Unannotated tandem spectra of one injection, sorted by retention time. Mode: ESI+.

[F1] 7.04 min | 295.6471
(184.071,100);(104.106,84);(210.966,77);(130.999,55);(154.941,54)
(240.096,49);(192.957,46);(228.975,40);(174.957,39);(222.023,37)
(119.017,34);(125.133,34);(260.909,34);(172.976,33)

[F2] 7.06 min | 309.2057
(292.162,100);(162.942,93);(109.104,66);(252.816,64);(102.940,61)
(237.107,59);(291.201,58);(155.016,52);(218.146,52);(287.136,52)
(131.089,51);(155.083,51);(134.954,49);(184.945,49)

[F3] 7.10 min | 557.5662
(256.263,100);(104.106,39);(284.292,35);(257.264,19);(285.297,18)
(105.109,14);(501.291,14);(369.326,14);(502.289,11);(517.719,11)
(183.035,11);(512.420,10);(184.071,10);(255.947,9)

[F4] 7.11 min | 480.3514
(308.329,100);(436.210,60);(477.334,60);(223.097,54);(461.239,54)
(361.128,53);(211.905,52);(108.076,51);(364.857,50);(322.339,49)
(326.335,48);(252.285,47);(194.048,46);(327.336,46)

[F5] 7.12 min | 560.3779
(501.299,100);(499.311,47);(104.105,42);(270.277,37);(116.106,35)
(256.262,33);(476.309,27);(459.407,26);(284.297,24);(402.691,23)
(301.217,23);(157.016,23);(517.317,23);(285.305,22)

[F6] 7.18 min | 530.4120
(228.231,100);(473.297,38);(229.235,22);(104.107,12);(256.263,8)
(146.980,7);(275.286,6);(366.248,6);(278.908,6);(491.254,5)
(97.089,5);(262.247,5);(457.319,5);(510.413,5)

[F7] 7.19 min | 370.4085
(352.385,100);(291.163,74);(169.062,67);(146.070,65);(289.161,62)
(183.854,59);(184.175,59);(180.175,58);(230.246,58);(190.164,56)
(220.163,56);(303.181,56);(127.071,54);(161.137,54)

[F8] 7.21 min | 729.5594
(574.518,100);(184.074,75);(339.286,71);(349.255,44);(121.110,41)
(393.324,40);(556.887,40);(257.231,39);(287.186,39);(459.279,39)
(348.198,38);(363.301,37);(623.538,36);(377.320,35)

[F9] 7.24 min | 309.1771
(209.094,100);(293.207,98);(285.117,93);(155.085,87);(147.120,85)
(142.947,84);(166.132,84);(247.230,84);(155.041,82);(171.028,82)
(197.033,82);(104.110,80);(189.044,80);(260.931,80)

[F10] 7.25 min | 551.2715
(551.266,100);(549.250,60);(256.261,44);(184.076,23);(476.219,20)
(533.254,20);(494.385,18);(521.249,14);(534.252,13);(548.464,12)
(504.241,11);(165.164,11);(331.183,11);(503.238,11)

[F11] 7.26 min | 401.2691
(121.099,100);(219.176,82);(149.047,65);(326.239,62);(54.081,60)
(105.072,59);(157.011,57);(286.887,57);(179.136,56);(276.178,56)
(317.121,54);(111.116,53);(129.023,53);(345.202,52)

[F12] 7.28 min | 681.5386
(679.417,100);(543.507,88);(542.492,83);(544.497,54);(163.149,35)
(259.222,25);(524.480,24);(117.073,23);(424.811,23);(180.138,23)
(442.848,23);(303.206,23);(330.152,22);(296.801,21)

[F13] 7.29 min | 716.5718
(326.276,100);(339.297,70);(596.508,63);(558.519,60);(392.294,59)
(667.296,54);(449.304,53);(578.489,53);(263.121,51);(390.028,51)
(204.035,50);(214.123,50);(240.917,50);(251.233,50)

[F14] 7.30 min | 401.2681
(341.176,100);(399.312,78);(350.939,44);(381.683,44);(209.108,43)
(279.184,40);(330.372,40);(350.131,40);(373.247,40);(323.228,37)
(181.090,37);(254.993,36);(309.202,36);(353.350,36)

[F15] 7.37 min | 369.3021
(196.004,100);(177.988,90);(239.222,69);(314.379,69);(285.174,65)
(147.113,62);(152.958,62);(178.960,58);(265.264,58);(95.087,55)
(66.079,54);(264.261,54);(343.206,54);(192.889,51)

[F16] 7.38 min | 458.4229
(325.305,100);(284.290,83);(174.147,69);(347.200,48);(137.104,37)
(177.168,37);(167.092,35);(109.102,33);(406.010,32);(197.989,31)
(295.192,31);(146.080,31);(395.218,30);(99.098,29)

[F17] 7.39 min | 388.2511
(341.176,100);(386.390,74);(276.118,66);(196.001,60);(360.191,54)
(388.247,52);(135.052,47);(203.098,44);(295.200,44);(91.054,44)
(148.111,42);(218.125,42);(227.975,42);(194.120,41)

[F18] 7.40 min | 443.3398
(443.335,100);(341.179,19);(312.323,13);(214.027,13);(185.075,13)
(156.073,12);(161.090,12);(311.297,12);(212.235,11);(173.091,11)
(378.468,11);(146.064,11);(204.179,11);(215.145,11)

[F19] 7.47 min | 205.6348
(130.999,100);(149.010,49);(112.991,38);(151.011,35);(148.034,30)
(108.002,30);(146.104,27);(171.033,27);(139.010,26);(143.084,26)
(119.090,25);(174.983,24);(98.974,24);(80.900,23)

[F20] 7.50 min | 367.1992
(367.197,100);(109.067,51);(215.060,44);(255.088,44);(105.003,42)
(231.142,42);(87.006,42);(153.023,42);(219.063,40);(245.074,40)
(187.020,39);(193.993,39);(97.963,38);(330.152,38)

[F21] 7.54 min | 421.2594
(153.052,100);(313.204,66);(143.084,48);(159.116,47);(341.652,47)
(358.042,45);(166.209,44);(376.034,44);(419.347,44);(123.162,43)
(251.124,42);(317.227,41);(318.209,41);(131.087,40)

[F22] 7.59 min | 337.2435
(313.205,100);(331.215,100);(295.198,94);(147.116,49);(314.205,45)
(224.123,40);(131.007,37);(157.066,35);(185.129,33);(264.277,33)
(235.127,32);(239.105,32);(177.129,31);(226.084,31)

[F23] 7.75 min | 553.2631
(553.255,100);(551.265,59);(256.263,31);(533.255,28);(534.266,21)
(550.255,14);(349.202,14);(420.180,10);(184.100,10);(551.327,10)
(507.273,9);(280.302,9);(348.202,8);(533.301,8)

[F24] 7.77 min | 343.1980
(343.194,100);(211.064,27);(153.022,26);(241.124,24);(119.015,22)
(315.173,22);(159.036,20);(218.060,18);(149.140,18);(197.081,17)
(205.021,17);(183.030,17);(202.022,17);(171.037,16)

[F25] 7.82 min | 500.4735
(283.260,100);(244.226,83);(200.199,51);(439.430,23);(285.263,22)
(284.267,20);(245.226,20);(177.992,20);(297.181,19);(328.230,14)
(165.049,14);(244.091,13);(351.154,13);(335.187,13)

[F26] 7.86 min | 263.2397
(123.121,100);(96.046,61);(136.928,55);(123.074,54);(212.913,54)
(155.090,49);(187.064,47);(133.103,46);(151.111,45);(227.042,45)
(119.091,39);(200.201,39);(222.011,39);(185.046,38)

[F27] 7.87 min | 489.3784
(348.198,100);(358.255,97);(349.249,75);(349.751,58);(348.695,48)
(367.258,48);(369.209,47);(303.182,34);(327.228,29);(350.686,28)
(196.001,28);(349.194,27);(374.867,27);(343.246,26)

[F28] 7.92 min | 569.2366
(513.334,100);(566.469,93);(534.266,86);(567.291,84);(434.006,71)
(566.295,70);(164.041,67);(367.185,66);(157.101,65);(168.003,65)
(278.244,63);(351.736,63);(104.103,62);(147.125,62)

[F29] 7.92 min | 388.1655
(177.995,100);(264.265,87);(349.275,86);(340.237,76);(349.249,73)
(147.116,71);(349.751,66);(196.001,53);(244.057,52);(214.006,48)
(365.765,48);(140.043,47);(367.749,43);(293.302,43)

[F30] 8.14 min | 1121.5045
(589.242,100);(590.247,22);(533.249,17);(637.416,16);(932.366,10)
(506.451,9);(661.539,9);(511.395,9);(531.235,8);(735.542,8)
(592.235,7);(508.367,7);(528.295,7);(566.296,7)

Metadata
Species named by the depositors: Bryozoan and Tunicates
Instrument: maXis
Study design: Extracts of bryozoan and tunicate invertebrates from a reef were profiled by UPLC-MS/MS for molecular networking.
Preparation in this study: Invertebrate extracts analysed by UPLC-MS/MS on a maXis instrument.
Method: UPLC-MS/MS, maXis
Material: invertebrate extract (bryozoan or tunicate)
Project: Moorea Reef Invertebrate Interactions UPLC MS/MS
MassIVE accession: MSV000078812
